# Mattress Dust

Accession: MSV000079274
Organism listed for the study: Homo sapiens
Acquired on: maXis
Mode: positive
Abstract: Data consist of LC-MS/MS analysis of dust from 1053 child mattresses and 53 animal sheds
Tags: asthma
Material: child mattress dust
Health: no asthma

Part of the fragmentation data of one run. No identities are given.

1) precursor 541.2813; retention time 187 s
> 20 % at m/z 541.2808.
≤ 20 % at m/z 339.4805 348.4844 368.4730 395.4704 424.4714.

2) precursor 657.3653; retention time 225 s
> 20 % at m/z 657.3640.

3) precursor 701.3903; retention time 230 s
> 20 % at m/z 701.3930.

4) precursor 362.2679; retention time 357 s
> 20 % at m/z 240.2323 262.2138 307.2717.
≤ 20 % at m/z 126.0535 182.1900 241.2343 296.1850 314.2008 337.2540 355.2645.

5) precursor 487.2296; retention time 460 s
> 20 % at m/z 487.2288.
≤ 20 % at m/z 142.9406 313.2694 365.1415 383.1527 401.1631 407.2708 419.1716 437.1873.

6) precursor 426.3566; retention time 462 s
> 20 % at m/z 307.2630 308.2644 426.3583.
≤ 20 % at m/z 109.1037 135.1198 163.1093 309.2616 322.3104.

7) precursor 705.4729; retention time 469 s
> 20 % at m/z 705.4717.

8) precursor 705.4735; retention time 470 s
> 20 % at m/z 705.4727.

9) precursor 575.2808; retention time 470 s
> 20 % at m/z 573.3948 575.2816.
≤ 20 % at m/z 177.1107 455.3356 456.3372 495.3242.

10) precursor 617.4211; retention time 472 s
> 20 % at m/z 617.4208.
≤ 20 % at m/z 499.3607 500.3646 615.2867.

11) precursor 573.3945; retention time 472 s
> 20 % at m/z 573.3959.
≤ 20 % at m/z 133.0885 177.1125 455.3293 495.3218.

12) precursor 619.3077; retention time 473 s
> 20 % at m/z 617.4218 619.3090.
≤ 20 % at m/z 499.3598 500.3625 539.3547.

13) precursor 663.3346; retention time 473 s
> 20 % at m/z 661.4484 663.3352.
≤ 20 % at m/z 543.3842 544.3831.

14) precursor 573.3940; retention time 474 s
> 20 % at m/z 573.3958.
≤ 20 % at m/z 177.1095.

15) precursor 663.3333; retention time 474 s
> 20 % at m/z 661.4467 663.3342.
≤ 20 % at m/z 543.3848.

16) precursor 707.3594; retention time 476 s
> 20 % at m/z 705.4747 707.3597.
≤ 20 % at m/z 587.4158 605.4295 606.4308 607.4260 608.4375.

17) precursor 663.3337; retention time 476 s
> 20 % at m/z 661.4485 663.3354.
≤ 20 % at m/z 543.3815.

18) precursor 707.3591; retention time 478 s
> 20 % at m/z 705.4734 707.3610.
≤ 20 % at m/z 606.4210.

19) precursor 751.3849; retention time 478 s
> 20 % at m/z 751.3856.
≤ 20 % at m/z 631.4356 650.4443 651.4555 652.4585 749.4959.

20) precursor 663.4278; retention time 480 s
> 20 % at m/z 663.4243.
≤ 20 % at m/z 661.4447.

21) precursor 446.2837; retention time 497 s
> 20 % at m/z 446.2834.
≤ 20 % at m/z 133.0851 289.1673 437.2320 443.3294 443.7809 444.2800 444.3268.

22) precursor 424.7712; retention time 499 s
> 20 % at m/z 309.2780 324.3241.
≤ 20 % at m/z 310.2856 325.3313 385.1700 424.7688.

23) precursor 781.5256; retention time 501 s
> 20 % at m/z 781.5260.

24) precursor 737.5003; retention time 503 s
> 20 % at m/z 737.4993.

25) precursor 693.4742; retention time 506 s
> 20 % at m/z 693.4736.
≤ 20 % at m/z 692.4619.

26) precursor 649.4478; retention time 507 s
> 20 % at m/z 649.4465.
≤ 20 % at m/z 305.2399 561.4003.

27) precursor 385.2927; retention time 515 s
> 20 % at m/z 297.2782 385.2924.
≤ 20 % at m/z 298.2807 324.3281.

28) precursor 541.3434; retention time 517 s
> 20 % at m/z 541.3423.
≤ 20 % at m/z 133.0889 144.0775 333.1868 340.3195.

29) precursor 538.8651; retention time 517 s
> 20 % at m/z 102.0666 123.1150 133.0873 144.0778 177.1138 283.2630 289.1510 333.1901 340.3235.

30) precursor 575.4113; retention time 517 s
> 20 % at m/z 575.4110.
≤ 20 % at m/z 215.1268 216.1282 283.2617 284.2654 541.8456 572.4470 573.4424.

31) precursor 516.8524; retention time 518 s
> 20 % at m/z 131.0700 133.0866 177.1136 187.1345 188.1038 333.1859 375.2121 377.2126 516.8452.

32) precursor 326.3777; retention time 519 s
> 20 % at m/z 326.3772.
≤ 20 % at m/z 186.2216.

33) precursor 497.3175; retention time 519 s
> 20 % at m/z 497.3183.
≤ 20 % at m/z 133.0860 144.0764 177.1138 289.1637 333.1906 377.2162 421.2420 481.2641.

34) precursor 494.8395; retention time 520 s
> 20 % at m/z 133.0876 144.0784 166.0928 177.1127 221.1357 265.1627 289.1599 333.1885 375.1947 421.2421.

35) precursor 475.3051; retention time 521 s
> 20 % at m/z 473.3428 475.3033.
≤ 20 % at m/z 133.0864 144.0780 177.1154 311.2945 333.1838 377.2128 472.7875 473.2355.

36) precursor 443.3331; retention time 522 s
> 20 % at m/z 309.2780 310.2816 443.3331.
≤ 20 % at m/z 151.0948 323.2903 377.2179.

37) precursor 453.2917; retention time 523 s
> 20 % at m/z 453.2916.
≤ 20 % at m/z 133.0841 144.0774 333.1847 369.3008 370.3000 371.3033 377.2123 450.2807.

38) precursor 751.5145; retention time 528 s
> 20 % at m/z 751.5142.

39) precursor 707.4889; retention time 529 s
> 20 % at m/z 707.4895.
≤ 20 % at m/z 705.4906.

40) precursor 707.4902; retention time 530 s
> 20 % at m/z 707.4894.
≤ 20 % at m/z 707.1530.

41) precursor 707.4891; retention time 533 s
> 20 % at m/z 707.4890.
≤ 20 % at m/z 367.1843.

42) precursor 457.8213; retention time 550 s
> 20 % at m/z 133.0870 144.0777 177.1103 309.2780.

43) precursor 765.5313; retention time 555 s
> 20 % at m/z 765.5311.

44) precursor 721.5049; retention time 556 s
> 20 % at m/z 721.5029.

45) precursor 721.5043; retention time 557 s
> 20 % at m/z 721.5031.
≤ 20 % at m/z 721.6706.

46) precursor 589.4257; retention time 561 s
> 20 % at m/z 589.4254.
≤ 20 % at m/z 411.3563.

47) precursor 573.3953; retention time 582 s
> 20 % at m/z 573.3951.
≤ 20 % at m/z 513.3669.

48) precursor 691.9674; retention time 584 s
> 20 % at m/z 133.0866 166.0883 690.3972.

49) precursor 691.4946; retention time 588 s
> 20 % at m/z 691.4941.
≤ 20 % at m/z 144.0771.

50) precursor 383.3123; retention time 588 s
> 20 % at m/z 368.3862 383.3123.
≤ 20 % at m/z 324.3601 338.3813 350.3778.

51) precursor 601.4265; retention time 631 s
> 20 % at m/z 135.0450 601.4268.
≤ 20 % at m/z 136.0476 161.0957 269.1161 599.4500.

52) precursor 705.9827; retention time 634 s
> 20 % at m/z 133.0865 144.0754 166.0889 177.1120 178.1173 188.1035 221.1388 336.2560 377.2168 385.3673.

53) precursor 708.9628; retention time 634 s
> 20 % at m/z 708.9600.
≤ 20 % at m/z 133.0864 144.0776 166.0891 177.1127 333.1884.

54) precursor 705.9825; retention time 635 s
> 20 % at m/z 133.0872 144.0773 166.0903 177.1129 188.1036 210.1167 254.1443.

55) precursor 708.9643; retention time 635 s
> 20 % at m/z 708.9632.
≤ 20 % at m/z 133.0889 166.0898.

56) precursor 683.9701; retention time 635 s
> 20 % at m/z 133.0865 144.0768 166.0883 177.1118 188.1061 221.1350 336.2554 377.2158.

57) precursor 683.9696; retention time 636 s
> 20 % at m/z 133.0873 144.0766 166.0905 177.1147 188.0980 210.1169 221.1393 377.2112 421.2486 499.3612.

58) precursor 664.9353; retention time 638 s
> 20 % at m/z 664.9346.
≤ 20 % at m/z 133.0872 144.0778 166.0914 177.1112 188.1021 465.2647.

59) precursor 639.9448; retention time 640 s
> 20 % at m/z 133.0873 144.0784 166.0906 177.1158 188.1028 210.1181 221.1371 377.2101 421.2418 613.3475.

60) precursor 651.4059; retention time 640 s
> 20 % at m/z 531.3849 532.3877 651.4064.
≤ 20 % at m/z 165.0556 166.0588 311.2976 533.3901.
